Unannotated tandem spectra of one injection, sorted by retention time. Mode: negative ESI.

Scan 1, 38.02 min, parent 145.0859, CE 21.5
mz,intensity
145.0858,54
116.9197,12
115.9193,100
101.9321,7
101.0594,55
100.9323,39
99.9241,7
99.0800,35
83.0487,46
70.0799,53

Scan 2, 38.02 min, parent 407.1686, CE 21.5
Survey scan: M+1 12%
mz,intensity
328.1412,4
138.1720,3
112.9842,100
87.0827,3
82.8913,3
68.9943,6

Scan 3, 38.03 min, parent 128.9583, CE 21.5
mz,intensity
101.0229,33
85.0279,100
80.0775,17

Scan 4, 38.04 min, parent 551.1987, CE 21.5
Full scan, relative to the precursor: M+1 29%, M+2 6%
mz,intensity
112.9842,100
68.9942,11

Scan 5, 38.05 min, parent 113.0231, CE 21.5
mz,intensity
68.9942,100

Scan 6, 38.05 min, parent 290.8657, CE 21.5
mz,intensity
258.8756,100
258.8473,3
164.8875,12
112.9843,3
70.0575,14
70.0535,3

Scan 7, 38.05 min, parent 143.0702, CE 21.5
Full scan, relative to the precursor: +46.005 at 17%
mz,intensity
143.0700,60
113.9250,69
99.0438,100
89.0126,52
75.0073,57
69.9564,57

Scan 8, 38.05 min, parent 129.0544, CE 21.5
mz,intensity
129.0541,33
101.0228,41
85.0280,100
71.0000,13
61.9869,33

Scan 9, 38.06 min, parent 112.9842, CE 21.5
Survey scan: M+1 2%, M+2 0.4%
mz,intensity
112.9842,10
68.9942,100

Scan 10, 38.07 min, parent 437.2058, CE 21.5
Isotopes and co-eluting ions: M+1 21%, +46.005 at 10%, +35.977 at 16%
mz,intensity
112.9842,100
68.9942,10

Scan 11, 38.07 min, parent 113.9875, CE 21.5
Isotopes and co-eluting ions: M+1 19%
mz,intensity
113.9876,16
69.9976,91
68.9942,100
59.0486,5
57.0330,3

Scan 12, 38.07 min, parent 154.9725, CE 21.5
mz,intensity
154.9729,2
112.9842,100
111.0800,3
111.0438,3
101.0370,3
69.9784,5
69.9741,2
68.9942,19
60.9856,28
58.9899,12

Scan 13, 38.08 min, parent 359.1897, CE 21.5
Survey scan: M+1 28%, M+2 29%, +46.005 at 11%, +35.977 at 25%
mz,intensity
341.3137,9
295.1823,22
233.1656,34
183.8547,9
179.1654,8
123.1583,9
112.9837,22
88.9227,8
69.9764,100

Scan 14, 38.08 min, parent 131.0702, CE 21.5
mz,intensity
131.0701,79
119.0631,10
113.9250,10
113.0232,16
87.0438,100
85.0643,35
73.0277,10
71.1023,30
69.0328,9
59.0122,17
57.0662,10

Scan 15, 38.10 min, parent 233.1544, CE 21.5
mz,intensity
233.1549,100
201.9402,35
201.8646,4
200.9394,33
200.8655,3
188.9419,8
159.8927,10
159.0648,5
158.8923,7
158.8828,3
157.8841,8
138.9987,23
112.9840,8
97.0643,2

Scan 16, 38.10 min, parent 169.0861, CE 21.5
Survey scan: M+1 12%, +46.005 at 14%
mz,intensity
169.0859,51
125.0958,100
125.0598,10
97.0643,7
95.0488,3
83.0487,3
71.0488,7
71.0123,3
69.0330,4
50.9037,3

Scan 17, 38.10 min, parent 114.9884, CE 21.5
mz,intensity
114.9883,7
99.9246,23
97.9298,6
71.0486,4
71.0122,4
69.9975,4
68.9942,100
59.0487,4
57.0331,4

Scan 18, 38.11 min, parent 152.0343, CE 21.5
mz,intensity
152.0341,100
122.0365,3
108.0440,8
75.9476,3
69.9776,9
69.9733,20

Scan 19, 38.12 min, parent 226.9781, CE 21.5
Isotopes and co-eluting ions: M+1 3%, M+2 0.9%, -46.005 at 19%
mz,intensity
112.9842,100
68.9942,8

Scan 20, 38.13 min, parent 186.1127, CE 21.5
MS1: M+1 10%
mz,intensity
186.1127,100
173.0024,2
169.0863,2
168.1025,2
158.8919,24
143.0698,2
142.8969,17
142.1223,3
125.0959,68
112.9838,2
97.0645,3
59.0122,2

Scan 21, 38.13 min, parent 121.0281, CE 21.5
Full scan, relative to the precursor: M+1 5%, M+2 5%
mz,intensity
121.0281,100
114.3561,2
94.0284,6
70.1973,5
70.1932,15
59.5812,2

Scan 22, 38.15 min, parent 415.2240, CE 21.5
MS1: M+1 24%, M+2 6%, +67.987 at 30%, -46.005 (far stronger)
mz,intensity
229.8646,68
224.0028,62
112.9844,100
94.9577,53
73.9358,56
71.9485,62

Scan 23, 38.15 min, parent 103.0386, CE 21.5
mz,intensity
103.0388,28
59.0487,25
57.0331,100
53.0163,5

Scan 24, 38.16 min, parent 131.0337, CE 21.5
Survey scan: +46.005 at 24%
mz,intensity
131.0339,45
113.9248,15
99.9241,14
87.0437,100
85.0644,50

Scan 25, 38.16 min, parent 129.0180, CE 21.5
mz,intensity
129.0178,44
101.0230,27
85.0280,100
61.9866,23

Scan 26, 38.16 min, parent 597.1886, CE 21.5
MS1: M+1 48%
mz,intensity
576.5369,3
447.8555,3
163.1319,3
158.9744,100
115.9194,49
112.9841,18
100.9322,20
68.9940,3

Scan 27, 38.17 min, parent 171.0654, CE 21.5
mz,intensity
171.0656,49
137.1534,5
127.0752,80
121.0318,5
117.0080,6
112.9842,100
109.0641,12
102.9554,17
83.0488,6
76.9560,67
74.9604,26
71.1030,16
71.0968,6
68.9941,12

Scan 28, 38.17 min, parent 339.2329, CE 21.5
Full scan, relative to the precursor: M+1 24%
mz,intensity
339.2328,100
163.1114,3

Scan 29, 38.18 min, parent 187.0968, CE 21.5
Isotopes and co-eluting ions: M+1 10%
mz,intensity
187.0968,100
169.0858,2
159.8927,22
158.8920,16
143.8978,16
142.8968,12
126.0993,3
125.0958,49
125.0594,2
115.9193,2
99.9242,3
70.0894,7
70.0853,2
59.0123,2

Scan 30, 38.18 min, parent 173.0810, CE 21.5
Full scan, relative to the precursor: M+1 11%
mz,intensity
173.0810,100
156.8942,4
155.8859,4
129.8777,4
129.0908,6
129.0544,2
127.1114,4
112.9843,11
111.0802,63
104.9523,2
78.9531,5
76.9571,4
75.0072,3
59.0122,6

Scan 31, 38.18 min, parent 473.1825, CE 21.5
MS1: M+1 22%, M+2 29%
mz,intensity
417.8224,3
350.2839,3
319.0015,3
295.7289,3
156.8449,3
112.9842,100
111.8745,3
70.9449,6
70.9407,9
68.9941,7

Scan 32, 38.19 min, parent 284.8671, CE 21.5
mz,intensity
252.8770,100
230.8768,3
158.8899,8
112.9842,12
97.1235,3

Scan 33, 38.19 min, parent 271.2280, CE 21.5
mz,intensity
271.2279,100
225.2220,2
153.9718,2
112.9842,87
68.9942,4

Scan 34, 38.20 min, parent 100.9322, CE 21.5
mz,intensity
100.9320,100
57.0331,6
54.9835,4

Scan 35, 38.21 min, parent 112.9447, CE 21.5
mz,intensity
68.9942,100
59.0487,2

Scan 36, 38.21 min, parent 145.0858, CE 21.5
mz,intensity
145.0858,38
116.9193,14
115.9194,100
101.0592,54
100.9322,28
99.9247,5
99.0802,30
83.0487,49
63.8917,4

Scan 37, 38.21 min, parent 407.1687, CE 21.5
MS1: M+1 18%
mz,intensity
337.7058,3
288.0544,3
112.9842,100
68.9943,4
53.0114,2

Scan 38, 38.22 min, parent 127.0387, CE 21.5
mz,intensity
127.0383,100
84.9889,50
83.0485,87

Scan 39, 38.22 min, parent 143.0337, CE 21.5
mz,intensity
143.0326,47
113.9247,34
112.1345,30
99.0433,49
71.1044,92
71.0989,100

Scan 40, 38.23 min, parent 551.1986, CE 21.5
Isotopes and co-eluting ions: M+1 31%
mz,intensity
112.9842,100
68.9942,10

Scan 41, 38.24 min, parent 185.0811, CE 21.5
mz,intensity
185.0812,39
156.9969,4
156.8937,100
141.0909,60
141.0548,4
140.8987,65
125.0957,18
123.0801,5
113.0958,4
97.0643,6

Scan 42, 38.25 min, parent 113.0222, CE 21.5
mz,intensity
68.9942,100

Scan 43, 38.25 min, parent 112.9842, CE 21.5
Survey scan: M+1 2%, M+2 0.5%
mz,intensity
112.9842,9
68.9942,100

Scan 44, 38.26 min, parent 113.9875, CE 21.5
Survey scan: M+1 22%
mz,intensity
113.9875,18
69.9976,80
68.9942,100
59.0488,6
57.0329,3

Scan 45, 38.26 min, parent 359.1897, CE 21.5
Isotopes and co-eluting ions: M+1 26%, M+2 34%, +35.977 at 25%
mz,intensity
359.1858,41
342.3026,17
313.1941,19
295.1807,26
233.1664,100
112.9840,48
78.0320,15
57.0365,17
50.0371,16

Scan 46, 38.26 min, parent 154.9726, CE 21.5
mz,intensity
154.9727,3
112.9842,100
111.0801,2
68.9942,18
60.9856,28
58.9899,11

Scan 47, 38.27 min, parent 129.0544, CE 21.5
mz,intensity
129.0543,22
101.0230,24
85.0280,100
70.9071,75
61.9868,30

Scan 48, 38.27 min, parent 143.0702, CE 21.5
mz,intensity
143.0699,75
105.9414,34
102.9967,30
99.0434,65
75.0072,43
71.1058,80
71.1017,100
61.9867,39

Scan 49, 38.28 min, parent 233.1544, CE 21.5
mz,intensity
233.1550,100
201.9403,37
200.9394,37
200.8655,4
188.9412,9
176.9412,2
159.8927,11
159.0651,3
158.8921,9
158.8836,4
157.8838,8
138.9989,22
112.9842,8
97.0644,3

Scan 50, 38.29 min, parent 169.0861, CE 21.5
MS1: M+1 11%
mz,intensity
169.0858,39
125.0958,100
125.0594,10
123.0809,3
97.0644,7
83.0484,4
71.0487,9
70.8928,16
69.0329,3

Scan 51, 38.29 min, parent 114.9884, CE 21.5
mz,intensity
114.9886,11
99.9244,26
71.0486,5
71.0122,7
70.9280,6
70.9238,12
69.9975,3
68.9942,100
53.0284,3

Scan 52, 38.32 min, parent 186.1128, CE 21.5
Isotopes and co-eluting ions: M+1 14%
mz,intensity
186.1127,100
169.0863,3
158.8919,23
142.8969,16
125.0958,62
115.9194,2
112.9845,2
84.9373,2

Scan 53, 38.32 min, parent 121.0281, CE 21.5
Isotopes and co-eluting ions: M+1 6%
mz,intensity
121.0281,100
94.0283,7
77.5032,2
70.3312,20
65.5229,2
51.5886,2

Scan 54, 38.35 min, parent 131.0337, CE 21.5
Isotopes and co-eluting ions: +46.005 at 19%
mz,intensity
131.0332,47
113.9249,10
87.0436,100
85.0644,38
69.0329,11
59.0123,11
51.9492,10

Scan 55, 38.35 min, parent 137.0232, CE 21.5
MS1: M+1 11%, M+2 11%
mz,intensity
137.0231,98
108.0202,31
93.0442,36
93.0331,100

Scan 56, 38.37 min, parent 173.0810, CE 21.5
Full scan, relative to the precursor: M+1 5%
mz,intensity
173.0809,100
156.8942,9
155.8859,6
141.8897,2
129.0909,6
129.0542,6
127.1115,4
111.0801,66
104.9523,2
99.9248,2
75.0071,3
71.0164,2
59.0122,5
53.9018,2

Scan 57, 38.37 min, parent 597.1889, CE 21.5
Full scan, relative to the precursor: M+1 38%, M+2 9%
mz,intensity
526.8052,2
519.4768,2
459.9098,3
290.8275,2
158.9744,100
148.1640,2
143.9635,2
115.9193,47
112.9846,12
100.9322,18
82.8768,2
70.9447,7
70.9405,4
68.0811,2

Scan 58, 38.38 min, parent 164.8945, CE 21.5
mz,intensity
164.8946,100
121.0648,4
121.0282,11
96.9586,5
93.0329,2
71.0860,5
56.9081,1

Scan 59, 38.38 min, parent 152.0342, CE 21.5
mz,intensity
152.0342,100
122.0359,6
108.0441,11

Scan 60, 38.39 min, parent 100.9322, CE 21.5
mz,intensity
100.9322,100
76.8978,1
57.0331,1

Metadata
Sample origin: Solanum lycopersicum
MS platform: Thermo Q Exactive Plus Orbitrap
Study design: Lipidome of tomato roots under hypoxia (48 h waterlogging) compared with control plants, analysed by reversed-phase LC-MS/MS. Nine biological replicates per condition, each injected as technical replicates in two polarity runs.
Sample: extract: isopropanol/chloroform/methanol lipid extraction; strain: Moneymaker; treatment: control (no waterlogging); material: roots; method: C30 reversed phase, negative mode
Data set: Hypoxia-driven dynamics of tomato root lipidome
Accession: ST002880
